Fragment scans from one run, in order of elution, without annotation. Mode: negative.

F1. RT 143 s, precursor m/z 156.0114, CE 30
m/z;RA
75.074;1
78.972;1
79.980;1
92.049;37
101.013;1
129.045;2
156.012;100

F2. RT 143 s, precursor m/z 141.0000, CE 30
m/z;RA
86.355;100
99.232;94
134.209;91

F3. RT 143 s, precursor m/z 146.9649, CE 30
m/z;RA
70.045;100
71.816;87
112.555;93

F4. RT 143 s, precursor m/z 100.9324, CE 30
m/z;RA
84.059;1
100.932;100

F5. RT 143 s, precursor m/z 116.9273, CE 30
m/z;RA
90.008;4
99.925;24
116.927;100

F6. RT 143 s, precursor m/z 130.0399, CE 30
m/z;RA
89.013;41
101.223;9
130.040;100

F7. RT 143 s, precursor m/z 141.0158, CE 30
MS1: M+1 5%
m/z;RA
73.977;22
75.687;22
104.361;22
123.605;25
141.020;100

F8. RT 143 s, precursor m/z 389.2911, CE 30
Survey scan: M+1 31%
m/z;RA
95.955;97
118.968;93
178.027;91
224.934;100

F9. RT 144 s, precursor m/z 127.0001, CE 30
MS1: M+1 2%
m/z;RA
82.903;71
85.080;86
86.052;89
91.050;75
93.048;78
97.078;70
102.026;87
102.034;85
103.077;87
105.058;81
119.939;88
120.906;93
123.874;100

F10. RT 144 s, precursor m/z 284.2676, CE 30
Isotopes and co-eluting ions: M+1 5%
m/z;RA
178.909;1
269.949;1
279.135;1
284.268;100

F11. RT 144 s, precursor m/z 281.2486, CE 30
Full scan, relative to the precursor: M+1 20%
m/z;RA
70.310;1
281.249;100

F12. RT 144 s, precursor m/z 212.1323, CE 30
m/z;RA
92.049;30
134.027;7
136.043;20
141.001;29
146.097;46
148.112;100
156.012;19

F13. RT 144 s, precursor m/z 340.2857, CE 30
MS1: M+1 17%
m/z;RA
114.113;100
163.112;96
224.116;97
274.179;93

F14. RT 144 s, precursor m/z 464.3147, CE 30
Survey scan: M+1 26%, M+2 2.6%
m/z;RA
78.958;24
116.076;1
140.011;19
152.995;3
196.037;37
213.996;6
267.270;19
376.178;1
403.266;6
464.315;100

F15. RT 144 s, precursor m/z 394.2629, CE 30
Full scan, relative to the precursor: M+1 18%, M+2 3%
m/z;RA
83.824;13
117.533;13
134.300;13
214.886;100
224.702;16
304.251;18

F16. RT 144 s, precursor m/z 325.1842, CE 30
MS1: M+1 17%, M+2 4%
m/z;RA
160.975;1
161.010;2
174.993;1
183.012;3
214.210;3
325.184;100

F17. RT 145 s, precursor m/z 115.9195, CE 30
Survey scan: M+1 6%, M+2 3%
m/z;RA
89.013;49
92.044;6
99.925;29
115.920;100

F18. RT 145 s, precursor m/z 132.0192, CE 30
m/z;RA
77.013;100
87.110;19
91.029;45

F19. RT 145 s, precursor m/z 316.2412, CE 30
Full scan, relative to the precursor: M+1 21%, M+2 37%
m/z;RA
77.253;20
78.784;25
123.500;27
130.194;22
184.043;52
214.337;71
214.362;100
256.083;41

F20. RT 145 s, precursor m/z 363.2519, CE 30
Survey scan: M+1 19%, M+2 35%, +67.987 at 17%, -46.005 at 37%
m/z;RA
281.249;100
363.252;20

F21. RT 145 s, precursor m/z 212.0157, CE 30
m/z;RA
92.049;29
136.043;18
141.001;29
146.097;44
148.112;100
156.012;21

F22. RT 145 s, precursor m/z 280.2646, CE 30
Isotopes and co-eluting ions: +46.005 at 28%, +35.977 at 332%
m/z;RA
140.074;2
217.957;6
240.006;2
280.265;100

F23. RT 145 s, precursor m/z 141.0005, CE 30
m/z;RA
94.019;72
98.955;100

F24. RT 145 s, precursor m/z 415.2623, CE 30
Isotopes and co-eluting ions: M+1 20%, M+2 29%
m/z;RA
88.740;56
114.409;65
144.225;62
202.988;62
220.705;100
283.153;71

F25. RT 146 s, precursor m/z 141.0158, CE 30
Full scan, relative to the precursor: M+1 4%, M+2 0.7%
m/z;RA
77.147;29
106.632;25
128.644;35
141.019;100

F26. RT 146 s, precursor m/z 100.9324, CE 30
m/z;RA
99.925;78
100.932;100

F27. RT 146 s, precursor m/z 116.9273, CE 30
m/z;RA
90.008;1
99.925;22
116.927;100

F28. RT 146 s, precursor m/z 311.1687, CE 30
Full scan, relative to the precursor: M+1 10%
m/z;RA
138.073;1
160.977;1
183.011;4
188.938;1
228.933;1
311.169;100

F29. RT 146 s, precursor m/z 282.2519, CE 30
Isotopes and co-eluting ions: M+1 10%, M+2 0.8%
m/z;RA
70.561;1
282.252;100

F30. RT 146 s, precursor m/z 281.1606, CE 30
m/z;RA
281.154;1
281.249;100
281.307;1
281.322;1

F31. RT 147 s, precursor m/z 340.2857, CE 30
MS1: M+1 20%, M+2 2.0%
m/z;RA
85.058;2
163.112;100
164.115;89
214.876;12
282.252;2

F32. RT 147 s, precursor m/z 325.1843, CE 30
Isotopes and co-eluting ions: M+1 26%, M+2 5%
m/z;RA
161.010;2
183.012;3
304.242;1
325.184;100

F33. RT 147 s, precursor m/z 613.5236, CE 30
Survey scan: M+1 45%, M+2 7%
m/z;RA
281.249;100

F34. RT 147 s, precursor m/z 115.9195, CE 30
m/z;RA
85.990;6
89.013;52
99.925;12
102.112;6
113.028;6
115.919;100

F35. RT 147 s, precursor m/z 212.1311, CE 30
m/z;RA
92.049;27
134.027;5
136.043;21
141.000;31
146.097;44
148.112;100
156.012;20

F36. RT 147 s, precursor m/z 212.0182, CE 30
m/z;RA
92.049;30
136.043;23
141.001;29
146.096;47
148.112;100
156.011;20

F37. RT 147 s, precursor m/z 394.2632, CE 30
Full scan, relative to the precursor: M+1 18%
m/z;RA
71.316;58
73.463;58
82.429;66
143.919;62
206.072;62
220.708;100
253.497;66

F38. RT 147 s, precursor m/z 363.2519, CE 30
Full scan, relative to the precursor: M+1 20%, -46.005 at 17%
m/z;RA
215.029;2
281.249;100
363.252;21

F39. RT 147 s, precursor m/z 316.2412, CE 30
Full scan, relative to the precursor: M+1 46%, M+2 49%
m/z;RA
73.757;31
98.286;26
184.043;100
218.723;58
256.082;30

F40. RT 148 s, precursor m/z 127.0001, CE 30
m/z;RA
77.587;100
118.920;84

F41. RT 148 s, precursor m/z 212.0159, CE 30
m/z;RA
92.049;30
136.043;21
141.000;30
146.096;43
148.112;100
156.011;18

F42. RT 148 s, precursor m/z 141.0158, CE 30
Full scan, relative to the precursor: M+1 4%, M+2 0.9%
m/z;RA
82.659;19
136.131;21
141.019;100

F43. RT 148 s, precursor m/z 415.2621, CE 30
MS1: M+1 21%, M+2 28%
m/z;RA
77.171;34
87.262;34
91.255;34
207.219;40
208.657;34
217.667;100
217.688;44
268.005;40

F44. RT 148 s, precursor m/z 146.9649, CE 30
m/z;RA
103.871;100
107.022;100

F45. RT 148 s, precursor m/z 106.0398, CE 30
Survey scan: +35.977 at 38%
m/z;RA
90.009;3
99.334;3
106.040;100

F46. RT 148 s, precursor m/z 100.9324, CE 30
m/z;RA
99.925;77
100.932;100
100.960;1
100.967;1

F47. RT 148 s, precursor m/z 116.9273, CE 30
m/z;RA
90.008;3
99.925;21
116.927;100

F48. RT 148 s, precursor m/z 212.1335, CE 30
m/z;RA
92.049;27
136.043;20
141.000;27
146.097;43
148.112;100
156.012;20

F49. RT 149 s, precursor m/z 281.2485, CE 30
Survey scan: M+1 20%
m/z;RA
70.310;1
214.658;2
281.249;100

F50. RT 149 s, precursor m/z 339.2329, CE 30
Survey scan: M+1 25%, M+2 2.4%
m/z;RA
163.112;63
339.233;100

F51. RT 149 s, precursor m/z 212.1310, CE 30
m/z;RA
92.049;28
136.043;22
141.000;32
146.097;48
148.112;100
156.011;22

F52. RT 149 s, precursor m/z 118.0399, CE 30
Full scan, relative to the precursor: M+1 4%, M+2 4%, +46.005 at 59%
m/z;RA
91.029;64
100.925;15
118.040;100

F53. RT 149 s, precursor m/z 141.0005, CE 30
m/z;RA
127.963;100

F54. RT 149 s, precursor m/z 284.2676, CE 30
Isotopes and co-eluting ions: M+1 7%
m/z;RA
119.946;1
178.910;1
214.022;2
214.047;6
284.268;100

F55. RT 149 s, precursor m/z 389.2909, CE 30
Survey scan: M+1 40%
m/z;RA
129.637;62
179.344;56
192.568;58
220.699;100
224.933;98

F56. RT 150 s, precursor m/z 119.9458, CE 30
m/z;RA
79.029;100

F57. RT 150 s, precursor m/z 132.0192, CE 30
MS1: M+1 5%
m/z;RA
77.013;100
83.959;20
91.029;41

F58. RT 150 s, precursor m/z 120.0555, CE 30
m/z;RA
91.795;4
120.055;100

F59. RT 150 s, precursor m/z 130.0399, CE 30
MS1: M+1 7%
m/z;RA
81.346;10
89.013;44
98.593;10
100.599;12
105.992;9
130.040;100

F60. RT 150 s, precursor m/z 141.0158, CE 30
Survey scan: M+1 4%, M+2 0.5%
m/z;RA
71.372;48
82.250;50
104.718;63
141.020;100

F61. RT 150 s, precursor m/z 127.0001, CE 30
m/z;RA
91.086;100

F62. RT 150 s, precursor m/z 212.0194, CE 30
m/z;RA
92.049;28
136.043;20
141.000;28
146.096;45
148.112;100
156.012;19

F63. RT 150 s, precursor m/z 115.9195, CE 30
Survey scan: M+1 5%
m/z;RA
89.013;100
115.920;77

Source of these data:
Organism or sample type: Homo sapiens
Mass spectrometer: Thermo Q Exactive HF hybrid Orbitrap
Study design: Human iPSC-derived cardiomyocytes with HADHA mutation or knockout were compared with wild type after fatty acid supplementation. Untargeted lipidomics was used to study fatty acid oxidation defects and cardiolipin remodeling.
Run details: mass range: lowmz; treatment: fatty acid supplementation; method: reversed phase C18, negative mode; genotype: HADHA mutant; material: iPSC-derived cardiomyocytes; time: 6 days
Dataset: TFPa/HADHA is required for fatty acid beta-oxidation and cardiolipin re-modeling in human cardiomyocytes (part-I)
